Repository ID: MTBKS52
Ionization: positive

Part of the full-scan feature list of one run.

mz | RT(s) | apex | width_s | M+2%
101.961 | 605 | 6.1e0 | 6 | -
447.268 | 605 | 3.8e1 | 4 | -
131.971 | 605 | 6.1e0 | 4 | -
172.972 | 606 | 1.0e1 | 4 | -
163.996 | 606 | 7.1e0 | 5 | -
438.219 | 606 | 2.3e1 | 2 | -
135.121 | 606 | 1.6e1 | 2 | -
115.962 | 607 | 2.0e1 | 4 | -
100.012 | 607 | 1.4e1 | 2 | -
137.987 | 607 | 8.1e0 | 3 | -
339.297 | 607 | 5.2e0 | 5 | -
159.966 | 607 | 1.4e1 | 6 | -
186.964 | 608 | 7.1e1 | 4 | -
141.003 | 608 | 2.2e1 | 5 | -
100.509 | 608 | 4.4e1 | 20 | -
241.896 | 609 | 3.5e1 | 5 | -
102.089 | 609 | 8.1e0 | 4 | -
171.990 | 610 | 1.1e1 | 11 | -
113.966 | 610 | 7.6e1 | 12 | -
111.522 | 610 | 2.7e1 | 9 | -
192.204 | 610 | 3.0e0 | 4 | -
111.983 | 611 | 2.4e1 | 10 | -
109.026 | 611 | 5.1e0 | 7 | -
154.993 | 611 | 3.1e1 | 5 | -
191.183 | 612 | 3.6e1 | 6 | -
338.249 | 612 | 4.2e1 | 4 | -
139.993 | 612 | 3.8e1 | 4 | -
115.967 | 612 | 3.5e1 | 10 | -
100.021 | 612 | 9.1e0 | 6 | -
274.876 | 612 | 5.1e0 | 5 | -
186.971 | 614 | 5.1e1 | 3 | -
112.519 | 614 | 1.7e1 | 13 | -
109.098 | 614 | 6.1e0 | 3 | -
346.303 | 614 | 1.1e2 | 11 | -
112.017 | 615 | 8.7e1 | 10 | -
200.001 | 615 | 9.7e0 | 5 | -
100.009 | 615 | 7.9e0 | 4 | -
191.189 | 616 | 4.1e1 | 4 | -
149.139 | 616 | 8.8e0 | 4 | -
107.086 | 616 | 8.7e0 | 3 | -
135.122 | 617 | 5.1e1 | 6 | -
368.656 | 617 | 4.3e1 | 4 | -
209.195 | 617 | 1.3e1 | 4 | -
1032.551 | 618 | 3.1e1 | 3 | -
139.998 | 618 | 3.3e1 | 4 | -
395.104 | 618 | 8.1e0 | 6 | -
703.809 | 619 | 2.0e1 | 4 | -
121.102 | 619 | 1.2e1 | 4 | -
736.279 | 619 | 9.0e0 | 4 | -
1044.057 | 620 | 5.5e1 | 6 | -
767.299 | 620 | 2.1e1 | 4 | -
674.346 | 620 | 1.8e1 | 7 | -
107.079 | 620 | 1.0e1 | 5 | -
1030.478 | 620 | 9.0e0 | 3 | -
515.329 | 620 | 1.0e2 | 9 | -
569.253 | 620 | 6.8e1 | 7 | -
571.246 | 621 | 7.5e1 | 9 | -
573.251 | 621 | 3.6e1 | 4 | -
730.811 | 621 | 3.5e1 | 4 | -
182.983 | 621 | 2.8e1 | 3 | -
1353.687 | 621 | 1.5e1 | 5 | -
407.184 | 621 | 1.4e1 | 5 | -
829.194 | 621 | 1.3e1 | 7 | -
1375.728 | 621 | 6.7e1 | 6 | -
673.300 | 621 | 5.1e1 | 7 | -
715.340 | 621 | 3.3e1 | 5 | -
1371.801 | 621 | 3.1e1 | 3 | -
115.965 | 621 | 2.5e1 | 4 | -
368.154 | 622 | 1.1e2 | 10 | -
796.250 | 622 | 1.3e1 | 8 | -
710.416 | 622 | 1.1e1 | 5 | -
243.222 | 622 | 5.7e1 | 7 | -
151.103 | 623 | 9.5e0 | 5 | -
100.010 | 623 | 8.2e0 | 4 | -
572.237 | 624 | 2.2e1 | 5 | -
668.337 | 624 | 2.0e1 | 3 | -
163.158 | 624 | 1.1e1 | 4 | -
141.963 | 625 | 7.2e1 | 11 | -
333.169 | 625 | 7.1e0 | 5 | -
154.987 | 626 | 2.8e1 | 6 | -
241.893 | 626 | 2.2e1 | 7 | -
101.071 | 626 | 1.3e1 | 12 | -
112.975 | 626 | 1.1e1 | 5 | -
144.992 | 626 | 8.1e0 | 3 | -
101.501 | 626 | 7.5e0 | 3 | -
112.959 | 626 | 1.8e1 | 4 | -
117.962 | 626 | 1.3e1 | 5 | -
432.209 | 627 | 1.4e1 | 6 | -
494.264 | 627 | 9.6e0 | 4 | -
155.973 | 627 | 5.1e0 | 5 | -
139.991 | 628 | 4.7e1 | 10 | -
498.273 | 628 | 3.6e1 | 3 | -
182.984 | 628 | 2.2e1 | 5 | -
117.966 | 629 | 9.6e0 | 6 | -
110.521 | 629 | 9.1e0 | 3 | -
130.972 | 629 | 5.1e1 | 18 | -
492.278 | 630 | 9.0e1 | 5 | -
126.973 | 631 | 6.1e0 | 6 | -
287.146 | 632 | 1.3e1 | 4 | -
619.263 | 632 | 6.1e0 | 4 | -
115.965 | 633 | 2.5e1 | 3 | -
286.618 | 633 | 1.3e1 | 2 | -
724.298 | 633 | 4.1e0 | 4 | -
141.000 | 634 | 2.1e1 | 6 | -
515.322 | 634 | 7.7e1 | 4 | -
447.243 | 634 | 1.0e1 | 3 | -
112.515 | 634 | 9.8e0 | 3 | -
571.257 | 635 | 2.9e1 | 4 | -
335.268 | 635 | 1.0e2 | 3 | -
128.958 | 635 | 5.6e1 | 12 | -
660.359 | 635 | 2.7e1 | 4 | -
243.215 | 636 | 4.3e1 | 6 | -
673.299 | 636 | 3.4e1 | 5 | -
143.966 | 636 | 2.7e1 | 5 | -
497.314 | 636 | 8.8e1 | 5 | -
521.270 | 636 | 7.6e1 | 4 | -
702.353 | 636 | 4.2e1 | 5 | -
366.156 | 637 | 4.2e1 | 4 | -
830.206 | 637 | 1.0e1 | 5 | -
335.263 | 637 | 1.1e2 | 4 | -
706.847 | 637 | 4.0e1 | 5 | -
111.981 | 637 | 1.7e1 | 3 | -
126.962 | 637 | 5.0e0 | 4 | -
141.966 | 638 | 7.4e1 | 5 | -
365.646 | 639 | 1.6e1 | 7 | -
142.996 | 639 | 5.1e0 | 5 | -
468.320 | 639 | 4.1e1 | 3 | -
469.155 | 639 | 1.1e1 | 4 | -
515.332 | 640 | 5.1e1 | 2 | -
111.522 | 640 | 2.5e1 | 10 | -
269.181 | 640 | 1.7e1 | 3 | -
734.157 | 641 | 5.8e0 | 4 | -
114.072 | 641 | 6.7e0 | 4 | -
1047.585 | 642 | 1.1e1 | 3 | -
100.007 | 642 | 7.1e0 | 7 | -
112.018 | 642 | 9.7e1 | 22 | -
128.955 | 642 | 6.5e1 | 14 | -
112.020 | 643 | 8.6e1 | 4 | -
141.001 | 643 | 2.5e1 | 3 | -
137.982 | 643 | 1.2e1 | 5 | -
149.022 | 643 | 6.1e0 | 3 | -
143.969 | 644 | 2.7e1 | 3 | -
113.015 | 644 | 1.8e1 | 8 | -
128.953 | 644 | 5.6e1 | 4 | -
115.967 | 644 | 4.1e1 | 8 | -
111.524 | 645 | 3.1e1 | 6 | -
141.967 | 645 | 6.2e1 | 3 | -
258.909 | 646 | 1.5e1 | 5 | -
163.108 | 646 | 7.1e0 | 4 | -
617.262 | 647 | 5.1e1 | 6 | -
145.956 | 647 | 1.1e1 | 5 | -
245.877 | 647 | 4.1e0 | 5 | -
155.000 | 647 | 2.6e1 | 7 | -
182.982 | 647 | 2.5e1 | 5 | -
140.996 | 647 | 2.3e1 | 5 | -
114.986 | 647 | 9.1e0 | 6 | -
223.989 | 648 | 7.1e0 | 9 | -
201.012 | 648 | 6.1e0 | 4 | -
649.195 | 648 | 2.1e1 | 6 | -
130.971 | 650 | 4.8e1 | 4 | -
112.518 | 650 | 2.0e1 | 15 | -
111.519 | 650 | 2.1e1 | 10 | -
158.968 | 651 | 1.1e2 | 4 | -
100.511 | 651 | 3.0e1 | 4 | -
139.992 | 651 | 4.7e1 | 9 | -
131.959 | 651 | 4.1e0 | 4 | -
112.018 | 652 | 9.4e1 | 15 | -
110.020 | 652 | 4.8e1 | 30 | -
149.936 | 652 | 5.1e0 | 4 | -
101.513 | 653 | 1.0e1 | 6 | -
158.964 | 654 | 1.1e2 | 5 | -
113.968 | 654 | 7.5e1 | 39 | -
115.969 | 654 | 2.8e1 | 4 | -
100.006 | 654 | 8.1e0 | 4 | -
100.507 | 655 | 3.7e1 | 4 | -
130.966 | 655 | 3.4e1 | 5 | -
117.965 | 656 | 2.3e1 | 8 | -
139.989 | 656 | 5.9e1 | 6 | -
171.997 | 656 | 1.1e1 | 5 | -
102.033 | 656 | 6.6e0 | 3 | -
141.003 | 657 | 2.5e1 | 10 | -
129.955 | 657 | 9.3e0 | 4 | -
139.025 | 657 | 7.1e0 | 4 | -
494.069 | 657 | 5.9e0 | 4 | -
331.146 | 658 | 4.3e1 | 5 | -
349.131 | 658 | 2.1e1 | 3 | -
114.076 | 658 | 9.1e0 | 6 | -
1017.567 | 659 | 3.0e1 | 4 | -
553.429 | 659 | 2.8e1 | 4 | -
184.995 | 660 | 3.9e1 | 4 | -
112.965 | 660 | 1.7e1 | 5 | -
100.014 | 660 | 1.1e1 | 3 | -
114.971 | 660 | 5.6e0 | 3 | -
476.262 | 660 | 4.1e0 | 5 | -
130.972 | 661 | 4.4e1 | 9 | -
279.220 | 661 | 2.6e1 | 3 | -
112.514 | 661 | 1.3e1 | 4 | -
111.983 | 662 | 2.2e1 | 6 | -
113.015 | 662 | 1.9e1 | 4 | -
256.919 | 662 | 1.1e1 | 4 | -
